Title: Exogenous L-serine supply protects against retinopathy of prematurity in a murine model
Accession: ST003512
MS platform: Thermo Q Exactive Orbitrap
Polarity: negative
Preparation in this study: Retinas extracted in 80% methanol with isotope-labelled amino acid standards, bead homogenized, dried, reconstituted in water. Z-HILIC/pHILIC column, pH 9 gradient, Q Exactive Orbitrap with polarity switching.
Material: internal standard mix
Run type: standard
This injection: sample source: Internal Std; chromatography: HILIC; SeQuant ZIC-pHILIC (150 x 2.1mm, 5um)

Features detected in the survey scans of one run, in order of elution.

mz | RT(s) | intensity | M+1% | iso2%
332.883 | 984 | 7.1e3 | - | -
354.865 | 984 | 6.3e3 | - | -
372.865 | 984 | 5.5e3 | - | -
175.953 | 985 | 8.0e3 | - | -
200.944 | 985 | 5.8e3 | - | -
228.957 | 985 | 5.7e3 | - | -
86.032 | 985 | 5.6e3 | - | -
304.927 | 987 | 2.1e4 | - | -
192.902 | 987 | 8.9e3 | - | -
236.920 | 987 | 8.3e3 | - | -
198.990 | 988 | 2.0e4 | - | -
94.996 | 989 | 3.2e4 | - | -
226.949 | 989 | 1.2e4 | - | -
81.045 | 991 | 9.9e3 | - | -
276.930 | 991 | 7.8e3 | - | -
276.863 | 992 | 6.3e3 | - | -
246.949 | 993 | 1.1e4 | - | -
205.070 | 993 | 6.1e3 | - | -
80.964 | 995 | 3.3e4 | - | -
196.894 | 995 | 1.6e4 | - | -
95.975 | 995 | 1.2e4 | - | -
118.997 | 995 | 1.1e4 | - | -
147.028 | 995 | 1.1e4 | - | -
198.982 | 995 | 1.0e4 | - | -
237.907 | 995 | 9.8e3 | - | -
328.182 | 995 | 8.3e3 | - | -
278.920 | 995 | 6.7e3 | - | -
313.163 | 996 | 3.6e4 | 23 | -
287.833 | 996 | 2.3e4 | - | -
380.832 | 996 | 1.8e4 | - | -
112.936 | 996 | 1.3e4 | - | -
560.700 | 996 | 1.2e4 | - | -
274.871 | 996 | 1.2e4 | - | -
207.829 | 996 | 1.1e4 | - | -
327.190 | 996 | 1.1e4 | - | -
254.881 | 996 | 1.0e4 | - | -
341.205 | 996 | 1.0e4 | - | -
500.151 | 996 | 1.0e4 | - | -
307.844 | 996 | 9.4e3 | - | -
149.008 | 996 | 8.8e3 | - | -
75.007 | 996 | 8.3e3 | - | -
78.392 | 996 | 7.5e3 | - | -
339.825 | 996 | 7.4e3 | - | -
190.034 | 996 | 6.7e3 | - | -
355.838 | 996 | 6.6e3 | - | -
88.888 | 996 | 6.1e3 | - | -
424.796 | 996 | 6.0e3 | - | -
426.941 | 998 | 2.8e4 | - | -
396.834 | 998 | 1.9e4 | - | -
434.838 | 998 | 1.7e4 | - | -
338.816 | 998 | 1.5e4 | - | -
265.871 | 998 | 1.5e4 | - | -
410.787 | 998 | 1.3e4 | - | -
454.812 | 998 | 1.2e4 | - | -
84.760 | 998 | 1.2e4 | - | -
220.880 | 998 | 1.1e4 | - | -
598.749 | 998 | 9.4e3 | - | -
69.923 | 998 | 9.2e3 | - | -
293.178 | 998 | 9.2e3 | - | -
400.806 | 998 | 9.1e3 | - | -
353.983 | 998 | 9.1e3 | - | -
148.924 | 998 | 9.0e3 | - | -
222.895 | 998 | 8.7e3 | - | -
369.837 | 998 | 8.2e3 | - | -
629.300 | 998 | 8.1e3 | - | -
337.905 | 998 | 7.5e3 | - | -
78.359 | 998 | 7.2e3 | - | -
374.823 | 998 | 6.9e3 | - | -
516.736 | 998 | 6.8e3 | - | -
480.793 | 998 | 6.8e3 | - | -
91.236 | 998 | 6.4e3 | - | -
295.136 | 998 | 6.1e3 | - | -
527.180 | 998 | 6.0e3 | - | -
98.963 | 998 | 6.0e3 | - | -
187.230 | 998 | 5.7e3 | - | -
341.868 | 998 | 5.6e3 | - | -
318.872 | 999 | 3.2e4 | - | -
299.857 | 999 | 2.0e4 | - | -
121.028 | 999 | 1.6e4 | - | -
78.390 | 999 | 1.4e4 | - | -
474.812 | 999 | 1.4e4 | - | -
262.877 | 999 | 1.4e4 | - | -
740.671 | 999 | 1.2e4 | - | -
300.854 | 999 | 1.2e4 | - | -
88.496 | 999 | 1.1e4 | - | -
323.167 | 999 | 1.0e4 | - | -
134.052 | 999 | 9.4e3 | - | -
160.928 | 999 | 8.1e3 | - | -
175.936 | 999 | 6.7e3 | - | -
226.548 | 999 | 6.6e3 | - | -
420.842 | 1000 | 3.6e4 | - | -
146.920 | 1000 | 2.5e4 | - | -
265.147 | 1000 | 2.5e4 | - | -
358.850 | 1000 | 2.4e4 | - | -
544.736 | 1000 | 2.1e4 | - | -
99.924 | 1000 | 1.8e4 | - | -
143.914 | 1000 | 1.7e4 | - | -
357.024 | 1000 | 1.6e4 | - | -
516.746 | 1000 | 1.6e4 | - | -
550.800 | 1000 | 1.5e4 | - | -
115.002 | 1000 | 1.4e4 | - | -
276.842 | 1000 | 1.4e4 | - | -
224.876 | 1000 | 1.4e4 | - | -
436.892 | 1000 | 1.4e4 | - | -
762.653 | 1000 | 1.2e4 | - | -
221.985 | 1000 | 1.2e4 | - | -
498.819 | 1000 | 1.2e4 | - | -
337.183 | 1000 | 1.1e4 | - | -
134.053 | 1000 | 1.1e4 | - | -
88.496 | 1000 | 1.1e4 | - | -
183.010 | 1000 | 1.0e4 | - | -
419.845 | 1000 | 9.6e3 | - | -
69.922 | 1000 | 9.5e3 | - | -
100.689 | 1000 | 9.2e3 | - | -
150.996 | 1000 | 8.9e3 | - | -
224.897 | 1000 | 8.7e3 | - | -
115.586 | 1000 | 8.6e3 | - | -
396.796 | 1000 | 8.5e3 | - | -
575.211 | 1000 | 8.4e3 | - | -
213.011 | 1000 | 8.4e3 | - | -
432.768 | 1000 | 8.2e3 | - | -
269.248 | 1000 | 7.8e3 | - | -
828.305 | 1000 | 7.5e3 | - | -
345.129 | 1000 | 7.3e3 | - | -
418.882 | 1000 | 7.2e3 | - | -
122.054 | 1000 | 6.5e3 | - | -
582.693 | 1000 | 6.3e3 | - | -
115.585 | 1000 | 6.3e3 | - | -
69.897 | 1000 | 6.2e3 | - | -
226.875 | 1000 | 6.0e3 | - | -
91.717 | 1000 | 5.4e3 | - | -
139.006 | 1002 | 3.3e4 | - | -
126.969 | 1002 | 3.0e4 | - | -
456.820 | 1002 | 2.6e4 | - | -
341.195 | 1002 | 2.5e4 | 18 | -
294.848 | 1002 | 2.2e4 | - | -
378.831 | 1002 | 1.9e4 | - | -
279.851 | 1002 | 1.6e4 | - | -
338.850 | 1002 | 1.5e4 | - | -
207.011 | 1002 | 1.4e4 | - | -
78.391 | 1002 | 1.4e4 | - | -
342.864 | 1002 | 1.4e4 | - | -
472.794 | 1002 | 1.4e4 | - | -
538.718 | 1002 | 1.4e4 | - | -
274.953 | 1002 | 1.3e4 | - | -
566.717 | 1002 | 1.3e4 | - | -
400.824 | 1002 | 1.3e4 | - | -
249.875 | 1002 | 1.1e4 | - | -
294.992 | 1002 | 1.1e4 | - | -
195.912 | 1002 | 1.1e4 | - | -
309.152 | 1002 | 1.1e4 | - | -
400.871 | 1002 | 1.0e4 | - | -
560.710 | 1002 | 1.0e4 | - | -
588.699 | 1002 | 1.0e4 | - | -
322.847 | 1002 | 9.3e3 | - | -
462.341 | 1002 | 9.3e3 | - | -
278.845 | 1002 | 8.8e3 | - | -
157.326 | 1002 | 8.5e3 | - | -
394.807 | 1002 | 7.9e3 | - | -
173.008 | 1002 | 7.6e3 | - | -
96.941 | 1002 | 7.4e3 | - | -
906.181 | 1002 | 7.2e3 | - | -
326.836 | 1002 | 7.2e3 | - | -
279.691 | 1002 | 6.1e3 | - | -
131.035 | 1003 | 3.7e4 | - | -
148.050 | 1003 | 3.3e4 | - | -
163.061 | 1003 | 3.1e4 | - | -
122.035 | 1003 | 2.7e4 | - | -
254.912 | 1003 | 2.6e4 | - | -
92.024 | 1003 | 2.6e4 | - | -
121.051 | 1003 | 2.6e4 | - | -
136.050 | 1003 | 2.3e4 | - | -
133.051 | 1003 | 2.2e4 | - | -
134.035 | 1003 | 2.1e4 | - | -
90.009 | 1003 | 2.0e4 | - | -
157.051 | 1003 | 1.9e4 | - | -
107.043 | 1003 | 1.8e4 | - | -
108.019 | 1003 | 1.8e4 | - | -
150.066 | 1003 | 1.7e4 | - | -
186.077 | 1003 | 1.7e4 | - | -
130.040 | 1003 | 1.6e4 | - | -
159.066 | 1003 | 1.6e4 | - | -
118.040 | 1003 | 1.6e4 | - | -
123.055 | 1003 | 1.5e4 | - | -
162.066 | 1003 | 1.4e4 | - | -
209.029 | 1003 | 1.3e4 | - | -
176.935 | 1003 | 1.2e4 | - | -
95.024 | 1003 | 1.2e4 | - | -
366.828 | 1003 | 1.1e4 | - | -
149.046 | 1003 | 1.1e4 | - | -
68.013 | 1003 | 1.1e4 | - | -
190.072 | 1003 | 9.2e3 | - | -
295.855 | 1003 | 8.8e3 | - | -
604.673 | 1003 | 8.2e3 | - | -
160.050 | 1003 | 7.7e3 | - | -
96.942 | 1003 | 7.0e3 | - | -
283.136 | 1003 | 6.8e3 | - | -
284.864 | 1003 | 6.5e3 | - | -
279.688 | 1003 | 6.5e3 | - | -
117.018 | 1003 | 6.0e3 | - | -
198.077 | 1003 | 5.6e3 | - | -
157.325 | 1003 | 5.5e3 | - | -
175.945 | 1004 | 2.3e4 | - | -
338.886 | 1004 | 1.8e4 | - | -
348.911 | 1004 | 1.6e4 | - | -
258.949 | 1004 | 1.5e4 | - | -
299.148 | 1004 | 1.5e4 | - | -
276.862 | 1004 | 1.2e4 | - | -
440.756 | 1004 | 1.0e4 | - | -
276.931 | 1004 | 8.6e3 | - | -
418.787 | 1004 | 7.9e3 | - | -
109.941 | 1004 | 7.2e3 | - | -
136.990 | 1004 | 6.8e3 | - | -
541.727 | 1004 | 6.4e3 | - | -
351.867 | 1004 | 6.4e3 | - | -
100.688 | 1004 | 5.5e3 | - | -
74.023 | 1004 | 5.4e3 | - | -
273.890 | 1006 | 3.1e4 | - | -
290.841 | 1006 | 2.9e4 | - | -
88.987 | 1006 | 2.4e4 | - | -
314.879 | 1006 | 2.2e4 | - | -
87.008 | 1006 | 8.3e3 | - | -
78.390 | 1006 | 8.2e3 | - | -
274.890 | 1006 | 8.1e3 | - | -
88.495 | 1006 | 7.3e3 | - | -
338.894 | 1006 | 7.0e3 | - | -
828.333 | 1006 | 6.5e3 | - | -
236.917 | 1006 | 5.9e3 | - | -
416.798 | 1006 | 5.5e3 | - | -
236.902 | 1007 | 1.9e4 | - | -
177.902 | 1007 | 1.7e4 | - | -
421.777 | 1007 | 1.5e4 | - | -
156.935 | 1007 | 1.1e4 | - | -
353.215 | 1007 | 9.9e3 | - | -
185.908 | 1007 | 8.7e3 | - | -
139.998 | 1007 | 8.1e3 | - | -
296.868 | 1007 | 7.7e3 | - | -
69.923 | 1007 | 7.1e3 | - | -
86.023 | 1007 | 6.9e3 | - | -
575.230 | 1007 | 6.9e3 | - | -
248.079 | 1007 | 6.2e3 | - | -
300.827 | 1007 | 5.7e3 | - | -
253.923 | 1008 | 2.5e4 | 21 | -
270.924 | 1008 | 2.5e4 | - | -
320.061 | 1008 | 2.1e4 | - | -
236.909 | 1008 | 2.1e4 | - | -
348.902 | 1008 | 1.4e4 | - | -
374.815 | 1008 | 1.3e4 | - | -
313.174 | 1008 | 1.0e4 | - | -
129.018 | 1008 | 7.8e3 | - | -
193.023 | 1008 | 7.5e3 | - | -
325.838 | 1008 | 6.3e3 | - | -
282.251 | 1008 | 5.6e3 | - | -
388.819 | 1008 | 5.5e3 | - | -
513.164 | 1010 | 3.4e4 | 26 | -
235.912 | 1010 | 2.8e4 | - | -
378.843 | 1010 | 2.4e4 | - | -
176.942 | 1010 | 2.0e4 | - | -
471.117 | 1010 | 1.8e4 | - | -
254.920 | 1010 | 1.7e4 | - | -
258.920 | 1010 | 1.0e4 | - | -
356.897 | 1010 | 9.9e3 | - | -
270.934 | 1010 | 8.6e3 | - | -
176.950 | 1010 | 8.0e3 | - | -
79.956 | 1010 | 7.7e3 | - | -
260.909 | 1010 | 6.6e3 | - | -
245.042 | 1010 | 6.2e3 | - | -
194.945 | 1010 | 6.2e3 | - | -
227.128 | 1010 | 6.1e3 | - | -
416.864 | 1010 | 5.5e3 | - | -
294.879 | 1011 | 2.2e4 | - | -
335.901 | 1011 | 1.4e4 | - | -
406.901 | 1011 | 1.2e4 | - | -
390.867 | 1011 | 1.1e4 | - | -
246.949 | 1011 | 9.5e3 | - | -
414.875 | 1011 | 9.5e3 | - | -
408.878 | 1011 | 8.2e3 | - | -
345.129 | 1011 | 7.0e3 | - | -
216.920 | 1011 | 6.5e3 | - | -
121.020 | 1011 | 6.2e3 | - | -
372.857 | 1011 | 5.9e3 | - | -
313.889 | 1012 | 1.5e4 | - | -
147.028 | 1012 | 1.2e4 | - | -
486.135 | 1012 | 1.1e4 | - | -
314.887 | 1012 | 8.9e3 | - | -
156.943 | 1015 | 3.3e4 | - | -
120.055 | 1015 | 1.7e4 | - | -
171.066 | 1015 | 1.5e4 | - | -
267.071 | 1015 | 1.1e4 | - | -
474.842 | 1015 | 1.0e4 | 40 | -
175.061 | 1015 | 7.8e3 | - | -
121.039 | 1015 | 7.2e3 | - | -
396.864 | 1016 | 1.2e4 | 42 | -
890.281 | 1016 | 7.3e3 | - | -
193.034 | 1016 | 6.6e3 | - | -
348.934 | 1016 | 6.0e3 | - | -
205.071 | 1016 | 5.8e3 | - | -
172.915 | 1018 | 1.6e4 | - | -
146.044 | 1018 | 1.2e4 | - | -
563.110 | 1018 | 7.9e3 | - | -
128.034 | 1018 | 7.7e3 | - | -
109.990 | 1018 | 5.6e3 | - | -
208.933 | 1021 | 2.5e4 | - | -
94.996 | 1022 | 3.1e4 | - | -
402.813 | 1022 | 9.6e3 | - | -
286.911 | 1022 | 9.5e3 | - | -
297.767 | 1023 | 5.7e3 | - | -
197.993 | 1025 | 1.9e4 | - | -
124.006 | 1025 | 7.8e3 | - | -
317.873 | 1026 | 3.0e4 | - | -
210.930 | 1026 | 1.1e4 | - | -
164.034 | 1026 | 8.9e3 | - | -
339.855 | 1026 | 8.8e3 | - | -
577.125 | 1029 | 5.6e3 | - | -
154.980 | 1030 | 9.6e3 | - | -
175.023 | 1030 | 8.5e3 | - | -
183.010 | 1030 | 6.7e3 | - | -
321.100 | 1030 | 6.0e3 | - | -
183.999 | 1034 | 1.7e4 | - | -
149.045 | 1034 | 6.3e3 | - | -
175.060 | 1034 | 6.1e3 | - | -
187.061 | 1034 | 6.1e3 | - | -
147.028 | 1037 | 1.0e4 | - | -
177.039 | 1037 | 5.7e3 | - | -
146.071 | 1038 | 5.5e3 | - | -
136.935 | 1041 | 1.6e4 | - | -
84.758 | 1041 | 6.0e3 | - | -
94.996 | 1045 | 3.4e4 | - | -
236.920 | 1045 | 7.1e3 | - | -
145.051 | 1047 | 2.6e4 | - | -
192.918 | 1047 | 8.1e3 | - | -
175.061 | 1047 | 7.5e3 | - | -
189.077 | 1047 | 6.5e3 | - | -
78.390 | 1048 | 7.1e3 | - | -
140.009 | 1054 | 6.9e3 | - | -
134.035 | 1056 | 1.6e4 | - | -
120.055 | 1056 | 1.5e4 | - | -
133.051 | 1056 | 1.5e4 | - | -
90.009 | 1056 | 1.4e4 | - | -
162.066 | 1056 | 1.0e4 | - | -
175.061 | 1056 | 1.0e4 | - | -
121.039 | 1056 | 8.8e3 | - | -
108.019 | 1056 | 8.0e3 | - | -
216.088 | 1056 | 6.5e3 | - | -
131.035 | 1058 | 2.7e4 | - | -
121.051 | 1058 | 1.9e4 | - | -
122.035 | 1058 | 1.7e4 | - | -
136.050 | 1058 | 1.7e4 | - | -
130.040 | 1058 | 1.4e4 | - | -
157.051 | 1058 | 1.3e4 | - | -
186.077 | 1058 | 1.1e4 | - | -
171.066 | 1058 | 1.1e4 | - | -
172.061 | 1058 | 8.7e3 | - | -
160.050 | 1058 | 6.7e3 | - | -
94.962 | 1059 | 3.3e4 | - | -
145.051 | 1059 | 2.4e4 | - | -
154.911 | 1059 | 1.2e4 | - | -
216.921 | 1059 | 1.0e4 | - | -
107.024 | 1059 | 6.6e3 | - | -
172.914 | 1061 | 1.4e4 | - | -
126.030 | 1061 | 8.1e3 | - | -
235.952 | 1062 | 1.8e4 | - | -
118.992 | 1062 | 9.4e3 | - | -
230.903 | 1062 | 5.8e3 | - | -
68.013 | 1063 | 6.6e3 | - | -
76.957 | 1065 | 7.6e3 | - | -
78.390 | 1065 | 6.8e3 | - | -
274.905 | 1066 | 7.3e3 | - | -
176.928 | 1067 | 2.1e4 | - | -
256.895 | 1067 | 9.3e3 | - | -
221.980 | 1067 | 6.5e3 | - | -
119.039 | 1070 | 9.9e3 | - | -
121.020 | 1070 | 7.1e3 | - | -
137.026 | 1072 | 1.7e4 | - | -
163.061 | 1073 | 2.2e4 | - | -
122.035 | 1073 | 1.9e4 | - | -
108.019 | 1073 | 9.0e3 | - | -
149.045 | 1073 | 7.5e3 | - | -
107.024 | 1073 | 7.4e3 | - | -
138.066 | 1073 | 6.0e3 | - | -
94.963 | 1074 | 3.1e4 | - | -
150.066 | 1074 | 1.2e4 | - | -
171.066 | 1074 | 1.0e4 | - | -
124.050 | 1074 | 7.7e3 | - | -
189.077 | 1074 | 7.1e3 | - | -
175.061 | 1074 | 6.0e3 | - | -
154.982 | 1076 | 1.1e4 | - | -
216.920 | 1076 | 9.0e3 | - | -
160.050 | 1076 | 6.4e3 | - | -
88.495 | 1076 | 6.0e3 | - | -
177.077 | 1076 | 5.7e3 | - | -
173.082 | 1076 | 5.7e3 | - | -
94.996 | 1078 | 3.4e4 | - | -
172.998 | 1078 | 2.2e4 | - | -
154.981 | 1078 | 1.2e4 | - | -
84.759 | 1080 | 6.6e3 | - | -
294.764 | 1080 | 5.7e3 | - | -
147.011 | 1081 | 5.7e3 | - | -
94.996 | 1084 | 3.4e4 | - | -
142.015 | 1085 | 2.4e4 | - | -
